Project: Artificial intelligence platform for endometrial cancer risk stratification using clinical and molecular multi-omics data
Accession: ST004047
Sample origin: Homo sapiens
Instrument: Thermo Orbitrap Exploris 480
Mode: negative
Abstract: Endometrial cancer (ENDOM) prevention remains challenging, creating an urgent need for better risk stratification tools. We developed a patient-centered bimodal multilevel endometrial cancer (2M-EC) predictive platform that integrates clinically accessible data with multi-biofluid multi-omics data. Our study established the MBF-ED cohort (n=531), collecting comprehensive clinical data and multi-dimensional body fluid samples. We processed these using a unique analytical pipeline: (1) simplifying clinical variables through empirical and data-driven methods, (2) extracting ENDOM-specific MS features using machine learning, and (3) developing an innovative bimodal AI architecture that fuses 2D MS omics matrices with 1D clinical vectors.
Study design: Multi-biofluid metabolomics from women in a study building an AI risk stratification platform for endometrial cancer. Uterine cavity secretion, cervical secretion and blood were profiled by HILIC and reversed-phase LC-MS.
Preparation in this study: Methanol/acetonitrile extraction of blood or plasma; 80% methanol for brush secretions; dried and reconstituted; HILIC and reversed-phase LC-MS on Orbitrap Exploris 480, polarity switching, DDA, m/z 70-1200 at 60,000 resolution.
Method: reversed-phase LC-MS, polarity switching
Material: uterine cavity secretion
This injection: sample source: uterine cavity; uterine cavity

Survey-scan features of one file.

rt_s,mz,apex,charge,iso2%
213,382.100,1.1e6,-,-
214,369.215,7.1e5,-,-
215,741.895,3.3e6,2,-
215,252.088,1.1e6,1,-
215,752.885,7.7e5,2,-
215,103.040,1.1e6,-,-
215,263.054,1.0e6,1,-
215,163.040,1.0e6,-,-
215,145.051,9.8e5,-,-
215,203.033,5.9e5,-,-
215,545.204,5.4e5,-,-
215,195.114,4.6e5,-,-
216,673.853,1.1e6,2,-
216,572.115,1.1e6,-,-
216,135.045,7.3e5,-,-
217,291.099,1.4e6,1,-
217,393.178,7.4e5,1,-
217,555.769,6.9e5,2,-
217,333.096,4.8e5,-,-
217,615.329,8.7e5,1,-
217,670.339,6.0e5,2,-
217,227.140,5.1e5,-,-
218,101.061,1.3e6,-,-
218,281.112,1.1e6,-,-
218,355.128,9.4e5,-,-
218,240.051,8.9e5,1,-
218,483.194,6.6e5,2,-
218,317.033,6.5e5,-,-
218,454.267,5.6e5,1,-
218,529.701,5.0e5,2,-
218,362.172,4.8e5,-,-
218,499.289,4.4e5,-,-
219,259.130,3.8e6,1,-
219,188.093,2.3e6,1,-
219,73.030,1.5e6,-,-
219,688.261,8.1e5,1,-
219,128.035,6.8e5,-,-
219,595.142,5.3e5,-,-
219,1055.027,4.7e5,2,-
219,653.837,8.9e5,2,-
219,622.287,5.3e5,2,-
219,129.050,5.0e5,-,-
220,316.532,3.2e6,1,-
220,599.305,2.4e6,1,8
220,302.052,1.9e6,1,-
220,320.062,1.8e6,-,-
220,581.300,1.5e6,2,-
220,465.199,1.1e6,-,-
220,625.295,8.4e5,2,-
220,634.070,8.1e5,1,-
220,522.043,7.5e5,1,-
220,592.290,6.9e5,2,-
220,499.325,6.4e5,1,-
220,295.140,6.2e5,-,-
220,759.299,5.9e5,1,-
220,379.146,5.3e5,2,-
220,616.294,4.7e5,-,-
220,630.272,4.7e5,2,-
220,656.053,4.7e5,1,-
220,518.282,4.6e5,-,-
221,610.320,1.2e6,2,-
221,673.316,5.5e5,1,-
221,339.166,4.9e5,-,-
221,388.118,4.4e5,-,-
221,324.529,1.1e6,2,-
221,809.442,6.5e5,-,-
221,1063.539,5.2e5,1,-
222,520.276,2.4e6,2,-
222,689.355,1.8e6,2,-
222,1041.558,1.2e6,1,19
222,442.218,5.9e5,-,-
222,321.031,5.9e5,-,-
222,594.313,4.9e5,2,-
223,78.959,1.3e6,-,-
223,660.844,8.6e5,2,-
223,896.474,9.7e5,1,-
224,220.065,7.9e5,-,-
224,532.728,7.1e5,2,-
224,700.379,5.6e5,-,-
225,73.029,1.1e6,-,-
225,103.040,1.2e6,-,-
225,822.400,1.1e6,1,-
225,605.317,7.7e5,1,-
225,129.050,5.7e5,-,-
225,900.433,4.6e5,-,-
225,840.957,4.6e5,1,-
225,129.050,4.3e5,-,-
226,293.114,2.5e6,1,-
226,684.339,2.1e6,2,-
226,410.697,1.9e6,2,-
226,315.096,6.2e5,-,-
227,142.066,2.4e6,1,-
227,186.056,2.0e6,1,-
227,96.970,1.7e6,-,-
227,899.096,1.5e6,3,-
227,179.057,5.9e5,-,-
227,116.929,4.0e6,-,-
227,568.247,1.4e6,2,-
227,253.135,1.1e6,1,-
227,379.146,8.2e5,2,-
227,759.299,6.6e5,1,-
227,339.166,5.1e5,-,-
228,586.321,1.3e6,1,-
228,686.363,1.1e6,1,-
228,332.545,1.1e6,-,-
228,99.009,4.7e5,-,-
228,594.313,4.4e5,2,-
229,610.320,2.1e6,2,-
229,158.939,8.6e5,-,-
229,613.320,4.7e5,-,-
229,194.046,2.8e6,1,-
229,183.030,2.5e6,1,-
229,335.075,9.5e5,1,-
229,268.008,7.9e5,-,-
229,166.051,4.9e5,-,-
230,252.088,1.9e6,1,-
230,757.400,9.9e5,1,-
230,417.235,9.1e5,1,-
230,443.124,7.7e5,1,-
230,313.119,6.7e5,1,-
231,693.345,2.0e6,2,-
231,704.336,4.9e5,2,-
231,303.017,7.6e5,-,-
231,370.162,7.5e5,1,-
231,675.792,6.7e5,2,-
231,343.199,6.2e5,1,-
231,85.066,5.4e5,-,-
232,214.033,3.7e6,1,-
232,287.045,2.5e6,1,-
232,101.061,2.0e6,-,-
232,340.542,1.6e6,2,-
232,187.014,1.3e6,-,-
232,78.959,1.2e6,-,-
232,73.029,9.6e5,-,-
232,241.069,7.8e5,-,-
232,369.048,6.5e5,1,-
232,189.011,5.3e5,-,-
232,316.188,4.3e5,-,-
233,271.067,6.1e5,1,-
233,515.284,5.8e5,1,-
233,188.093,4.5e6,1,-
233,607.310,7.1e5,1,-
233,302.172,5.8e5,-,-
233,592.790,4.9e5,2,-
234,204.028,1.8e6,1,-
234,286.031,1.2e6,1,-
234,103.040,1.1e6,-,-
234,334.091,9.5e5,1,-
234,123.033,8.3e5,-,-
234,791.442,8.0e5,1,-
234,264.049,7.6e5,-,-
234,535.271,5.5e5,2,-
234,280.014,5.4e5,-,-
234,383.193,5.2e5,-,-
234,502.252,4.6e5,-,-
235,919.003,2.1e6,2,-
235,243.171,4.4e5,-,-
236,188.986,1.9e6,1,-
236,549.266,7.3e5,2,-
236,358.198,6.6e5,1,-
236,613.331,5.5e5,1,-
237,954.521,1.6e6,2,-
237,1055.574,8.5e5,1,-
237,507.221,6.8e5,2,-
237,741.452,6.0e5,1,-
237,178.051,2.4e6,-,-
237,607.261,1.3e6,2,-
237,731.832,4.7e5,-,-
237,856.469,4.4e5,1,-
238,89.024,4.5e6,-,-
238,907.454,7.4e5,2,-
239,87.045,9.8e5,-,-
239,758.389,7.6e5,3,-
239,650.791,5.9e5,2,-
239,166.051,5.2e5,-,-
239,571.742,2.0e6,2,-
239,469.205,1.3e6,2,-
239,243.044,1.1e6,-,-
239,1138.086,8.8e5,2,-
239,748.400,8.8e5,2,-
239,427.218,4.4e5,-,-
240,96.970,1.5e6,-,-
240,489.737,9.1e5,2,-
240,559.310,7.0e5,1,-
240,518.249,5.3e5,2,-
240,980.480,4.6e5,1,-
240,123.045,4.5e5,-,-
241,555.363,7.4e5,1,-
241,931.133,6.0e5,3,-
241,877.472,5.4e5,2,-
241,735.404,5.3e5,1,-
241,370.162,2.1e6,1,-
241,732.334,1.4e6,2,-
241,401.241,5.3e5,-,-
242,116.929,4.7e6,-,-
242,181.010,6.4e5,-,-
242,677.333,5.7e5,2,-
242,991.491,4.8e5,-,-
242,498.341,4.7e5,-,-
243,152.072,1.9e6,1,-
